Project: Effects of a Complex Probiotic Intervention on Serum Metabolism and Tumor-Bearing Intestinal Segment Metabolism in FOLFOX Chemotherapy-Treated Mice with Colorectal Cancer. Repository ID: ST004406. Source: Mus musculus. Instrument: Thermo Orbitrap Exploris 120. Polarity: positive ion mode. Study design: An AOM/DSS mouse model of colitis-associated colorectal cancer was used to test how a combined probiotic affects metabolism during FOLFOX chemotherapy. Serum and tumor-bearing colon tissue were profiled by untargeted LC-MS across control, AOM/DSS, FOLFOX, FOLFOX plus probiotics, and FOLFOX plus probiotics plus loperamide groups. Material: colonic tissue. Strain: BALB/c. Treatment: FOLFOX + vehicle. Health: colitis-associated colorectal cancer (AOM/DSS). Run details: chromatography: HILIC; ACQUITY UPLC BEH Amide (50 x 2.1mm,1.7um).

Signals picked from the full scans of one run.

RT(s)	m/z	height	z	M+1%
11	250.988	1.5e5	-	-
15	684.202	1.2e6	1	65
16	998.288	1.6e6	-	-
16	812.655	1.2e6	-	-
16	706.540	1.1e6	-	-
17	326.305	1.6e6	-	-
17	294.227	1.5e6	-	-
17	905.472	1.3e6	-	-
17	414.322	1.2e6	-	-
17	889.498	1.2e6	-	-
17	324.289	1.1e6	-	-
17	308.243	1.1e6	-	-
17	256.263	1.0e6	-	-
17	282.279	9.7e5	-	-
17	380.337	9.5e5	-	-
17	394.353	6.7e5	-	-
17	504.322	6.3e5	-	-
17	369.348	5.6e5	-	-
17	452.394	5.2e5	-	-
17	336.311	4.1e5	-	-
17	350.326	2.5e5	-	-
18	361.273	1.3e6	-	-
18	468.389	1.2e6	-	-
18	340.269	1.2e6	-	-
18	310.258	9.9e5	-	-
18	424.363	9.9e5	-	-
18	843.514	9.7e5	1	53
18	482.404	9.5e5	-	-
18	350.305	9.1e5	-	-
18	349.237	8.0e5	-	-
18	135.080	7.6e5	-	-
18	368.315	7.5e5	-	-
18	496.420	6.8e5	-	-
18	173.085	6.7e5	-	-
18	270.242	6.4e5	-	-
18	528.270	4.7e5	-	-
18	845.528	4.6e5	-	-
18	312.253	1.3e6	-	-
18	512.415	1.3e6	-	-
18	372.347	1.2e6	-	-
18	207.159	9.6e5	-	-
18	526.431	9.4e5	-	-
18	570.457	7.8e5	-	-
18	278.247	6.9e5	-	-
18	256.227	6.1e5	-	-
18	216.065	5.8e5	-	-
18	540.446	5.5e5	-	-
18	584.472	5.1e5	-	-
18	324.238	5.1e5	-	-
18	332.088	2.9e5	-	-
19	201.066	1.5e6	-	-
19	811.487	1.4e6	1	48
19	384.295	1.4e6	-	-
19	357.311	1.4e6	-	-
19	764.542	1.3e6	-	-
19	312.238	1.3e6	-	-
19	279.134	1.3e6	-	-
19	771.516	1.2e6	-	-
19	268.212	1.2e6	-	-
19	793.501	1.2e6	1	46
19	263.142	1.2e6	-	-
19	359.327	1.1e6	-	-
19	314.269	1.1e6	-	-
19	797.530	1.1e6	1	41
19	331.209	1.0e6	-	-
19	809.472	9.6e5	-	-
19	354.285	8.6e5	-	-
19	211.169	8.3e5	-	-
19	193.158	8.2e5	-	-
19	292.227	7.3e5	-	-
19	175.148	7.3e5	-	-
19	277.156	7.3e5	-	-
19	200.164	7.2e5	-	-
19	289.141	7.0e5	-	-
19	200.082	7.0e5	-	-
19	813.501	6.5e5	-	-
19	316.284	5.5e5	-	-
19	268.226	5.1e5	-	-
19	857.472	4.8e5	-	-
19	120.081	4.8e5	-	-
19	614.484	4.2e5	-	-
19	476.264	4.0e5	-	-
19	833.472	3.9e5	-	-
19	835.486	3.5e5	-	-
19	226.180	2.5e5	-	-
20	193.143	1.5e6	-	-
20	281.149	1.4e6	-	-
20	188.082	1.4e6	-	-
20	212.032	1.4e6	-	-
20	317.193	1.1e6	-	-
20	122.081	1.0e6	-	-
20	136.062	7.1e5	-	-
20	356.265	5.7e5	-	-
20	767.564	4.3e5	-	-
20	817.499	4.2e5	-	-
20	308.221	3.6e5	-	-
20	279.079	3.3e5	-	-
20	805.548	2.4e5	-	-
21	190.050	1.1e6	-	-
21	303.178	5.7e5	-	-
